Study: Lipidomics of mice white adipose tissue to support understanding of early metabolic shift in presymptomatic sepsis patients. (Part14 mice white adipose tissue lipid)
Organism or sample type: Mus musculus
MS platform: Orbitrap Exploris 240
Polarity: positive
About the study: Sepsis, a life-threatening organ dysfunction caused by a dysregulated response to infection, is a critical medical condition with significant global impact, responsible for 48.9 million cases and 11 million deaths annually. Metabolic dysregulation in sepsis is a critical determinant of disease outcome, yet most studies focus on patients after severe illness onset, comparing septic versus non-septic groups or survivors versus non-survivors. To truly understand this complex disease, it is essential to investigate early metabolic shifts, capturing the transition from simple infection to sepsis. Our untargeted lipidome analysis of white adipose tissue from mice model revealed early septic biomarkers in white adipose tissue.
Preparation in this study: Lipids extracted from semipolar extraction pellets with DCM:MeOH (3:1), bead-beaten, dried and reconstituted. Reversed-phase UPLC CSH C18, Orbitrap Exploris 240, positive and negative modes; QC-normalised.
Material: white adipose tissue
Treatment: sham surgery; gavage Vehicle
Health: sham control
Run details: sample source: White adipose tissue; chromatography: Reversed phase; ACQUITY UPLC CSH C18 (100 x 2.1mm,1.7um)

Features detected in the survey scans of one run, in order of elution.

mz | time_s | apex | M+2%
409.272 | 201 | 8.2e5 | -
295.263 | 201 | 4.7e5 | -
263.237 | 201 | 4.5e5 | -
241.180 | 201 | 4.1e5 | -
690.138 | 202 | 7.9e5 | 47
588.447 | 203 | 9.1e5 | -
593.403 | 203 | 4.7e5 | -
644.511 | 204 | 4.9e5 | -
452.446 | 205 | 4.0e5 | -
778.210 | 205 | 8.0e5 | 60
613.146 | 205 | 2.5e5 | -
340.284 | 206 | 3.8e5 | -
679.562 | 206 | 2.4e5 | -
499.107 | 207 | 3.4e5 | 31
297.082 | 207 | 2.5e6 | -
355.070 | 207 | 1.7e6 | 18
299.062 | 207 | 1.3e6 | -
461.151 | 207 | 6.4e5 | 22
298.082 | 207 | 4.9e5 | -
281.051 | 207 | 3.9e5 | 28
506.209 | 207 | 3.6e5 | -
221.084 | 207 | 3.4e5 | -
299.078 | 207 | 3.3e5 | -
239.095 | 207 | 2.7e5 | -
759.566 | 207 | 2.6e5 | 36
656.226 | 208 | 3.2e6 | -
431.068 | 208 | 2.8e6 | 23
670.242 | 208 | 1.4e6 | -
611.168 | 208 | 1.2e6 | -
684.257 | 208 | 9.9e5 | -
649.124 | 208 | 9.3e5 | -
633.148 | 208 | 7.0e5 | -
447.099 | 208 | 4.4e5 | -
300.061 | 208 | 3.0e5 | -
512.416 | 208 | 2.3e5 | -
415.037 | 208 | 2.3e5 | -
570.457 | 208 | 2.3e5 | -
521.118 | 208 | 2.7e6 | 28
429.089 | 208 | 9.2e5 | 24
612.167 | 208 | 7.7e5 | 23
503.107 | 208 | 5.8e5 | 32
687.235 | 208 | 5.3e5 | 24
534.452 | 208 | 3.1e5 | -
563.074 | 208 | 2.9e5 | 40
579.105 | 208 | 2.7e5 | -
875.294 | 208 | 2.6e5 | 61
461.363 | 208 | 2.4e5 | -
595.135 | 209 | 2.8e6 | 37
672.219 | 209 | 2.0e6 | 43
635.128 | 209 | 1.9e6 | 39
651.101 | 209 | 1.4e6 | 47
686.234 | 209 | 7.1e5 | -
523.096 | 209 | 5.0e5 | 38
788.551 | 209 | 4.4e5 | -
338.342 | 210 | 3.8e5 | -
512.467 | 212 | 5.7e5 | -
779.211 | 212 | 5.2e5 | -
690.140 | 213 | 7.9e5 | 49
546.407 | 214 | 1.9e6 | -
473.318 | 214 | 9.8e5 | -
584.451 | 214 | 6.7e5 | -
518.375 | 214 | 3.2e5 | -
368.425 | 216 | 2.4e6 | -
202.078 | 216 | 2.4e6 | -
580.192 | 216 | 1.9e6 | 28
223.064 | 216 | 1.6e6 | -
297.082 | 216 | 1.4e6 | 13
503.107 | 216 | 1.3e6 | 22
559.074 | 216 | 1.2e6 | 39
281.052 | 216 | 7.8e5 | 14
300.061 | 216 | 7.1e5 | -
225.043 | 216 | 6.3e5 | -
564.160 | 216 | 4.5e5 | -
301.058 | 216 | 3.7e5 | -
543.100 | 216 | 3.5e5 | -
225.061 | 216 | 3.5e5 | -
539.091 | 216 | 3.4e5 | -
496.421 | 216 | 2.4e5 | -
248.059 | 216 | 2.3e5 | -
388.394 | 216 | 1.1e6 | -
203.086 | 216 | 5.0e5 | -
552.160 | 216 | 2.8e5 | -
720.540 | 216 | 2.5e5 | -
740.222 | 216 | 2.5e5 | -
701.527 | 216 | 2.3e5 | -
595.158 | 216 | 2.2e5 | -
631.195 | 217 | 3.9e5 | -
852.231 | 218 | 2.3e5 | -
362.298 | 218 | 3.1e6 | -
478.178 | 218 | 1.6e6 | 28
355.070 | 218 | 1.5e6 | 23
373.098 | 218 | 6.4e5 | -
499.107 | 218 | 3.3e5 | 36
688.161 | 220 | 4.7e5 | -
689.162 | 220 | 3.4e5 | 31
483.381 | 220 | 2.4e5 | -
562.402 | 221 | 5.0e5 | -
489.313 | 221 | 2.5e5 | -
518.376 | 222 | 2.2e6 | -
762.180 | 222 | 4.0e5 | -
481.284 | 223 | 1.0e6 | -
560.423 | 223 | 6.8e5 | -
497.258 | 223 | 5.7e5 | -
546.407 | 223 | 5.1e5 | -
502.345 | 223 | 3.5e5 | -
403.240 | 223 | 2.4e5 | -
225.060 | 226 | 1.8e6 | -
281.051 | 226 | 1.6e6 | -
704.315 | 226 | 2.8e6 | -
519.139 | 226 | 2.7e6 | -
431.086 | 226 | 2.4e6 | -
227.452 | 226 | 1.9e6 | -
285.010 | 226 | 1.8e6 | -
227.022 | 226 | 1.6e6 | -
746.224 | 226 | 1.3e6 | -
651.147 | 227 | 2.2e6 | -
224.063 | 227 | 1.6e6 | -
227.447 | 227 | 1.5e6 | -
743.240 | 228 | 2.3e6 | -
521.118 | 228 | 1.7e6 | -
649.123 | 228 | 1.5e6 | -
633.151 | 229 | 1.1e6 | -
635.149 | 229 | 5.9e5 | -
656.226 | 229 | 1.8e6 | -
657.227 | 229 | 1.3e6 | -
360.362 | 229 | 4.7e5 | -
573.426 | 230 | 5.8e5 | -
368.425 | 231 | 4.4e5 | -
672.240 | 231 | 3.3e5 | -
438.379 | 231 | 2.5e5 | -
852.231 | 231 | 2.7e5 | 54
572.422 | 232 | 1.3e6 | -
499.334 | 232 | 5.3e5 | -
496.421 | 232 | 2.3e5 | -
354.409 | 233 | 1.3e6 | -
502.498 | 233 | 3.0e5 | -
612.164 | 233 | 2.7e5 | -
720.874 | 233 | 2.7e5 | -
670.152 | 234 | 3.5e5 | -
709.146 | 234 | 3.2e5 | 41
747.238 | 234 | 2.6e5 | 39
671.153 | 235 | 2.8e5 | -
483.380 | 235 | 2.4e5 | -
340.394 | 237 | 2.8e6 | 3
360.324 | 237 | 9.3e5 | -
422.294 | 237 | 3.7e5 | -
560.423 | 237 | 3.4e5 | -
321.315 | 237 | 3.0e5 | -
376.298 | 237 | 2.3e5 | -
716.193 | 238 | 3.7e5 | 54
744.224 | 239 | 6.7e5 | -
678.582 | 239 | 2.3e5 | -
483.407 | 240 | 5.0e5 | -
472.240 | 241 | 3.9e5 | 40
841.611 | 241 | 2.9e5 | 23
448.274 | 241 | 1.1e6 | 7
583.483 | 241 | 3.9e5 | -
510.394 | 241 | 3.7e5 | -
469.368 | 241 | 2.5e5 | -
409.310 | 242 | 1.6e6 | -
468.371 | 242 | 5.3e5 | -
836.254 | 243 | 3.5e5 | 57
822.147 | 243 | 1.8e6 | 60
593.158 | 243 | 7.7e5 | 31
780.190 | 243 | 3.8e5 | 52
214.918 | 243 | 3.4e5 | -
236.168 | 243 | 2.4e5 | -
764.181 | 243 | 2.3e5 | -
669.155 | 244 | 3.0e6 | 50
706.192 | 244 | 1.8e6 | 20
760.254 | 244 | 1.7e6 | 55
586.439 | 244 | 7.8e5 | 12
746.238 | 244 | 7.5e5 | 53
513.349 | 244 | 5.5e5 | -
371.241 | 244 | 5.5e5 | -
210.110 | 244 | 3.9e5 | -
439.275 | 244 | 3.7e5 | -
840.159 | 244 | 2.8e5 | 55
534.223 | 244 | 2.3e5 | -
485.360 | 244 | 2.2e5 | -
732.223 | 245 | 1.6e6 | -
733.224 | 245 | 1.2e6 | 36
725.121 | 245 | 3.2e5 | 65
709.148 | 246 | 7.5e5 | 51
538.181 | 246 | 4.5e5 | 30
908.294 | 246 | 3.6e5 | 61
852.230 | 247 | 1.3e6 | 69
398.399 | 247 | 6.2e5 | -
424.264 | 248 | 4.1e5 | -
419.316 | 248 | 3.0e5 | -
730.245 | 248 | 2.4e6 | 42
505.086 | 248 | 1.4e6 | 27
685.186 | 248 | 1.1e6 | 54
707.169 | 248 | 1.1e6 | 40
758.276 | 248 | 1.0e6 | 57
723.143 | 248 | 9.5e5 | 49
297.279 | 248 | 7.5e5 | -
803.655 | 248 | 7.0e5 | -
577.127 | 248 | 5.9e5 | -
489.055 | 248 | 4.8e5 | 36
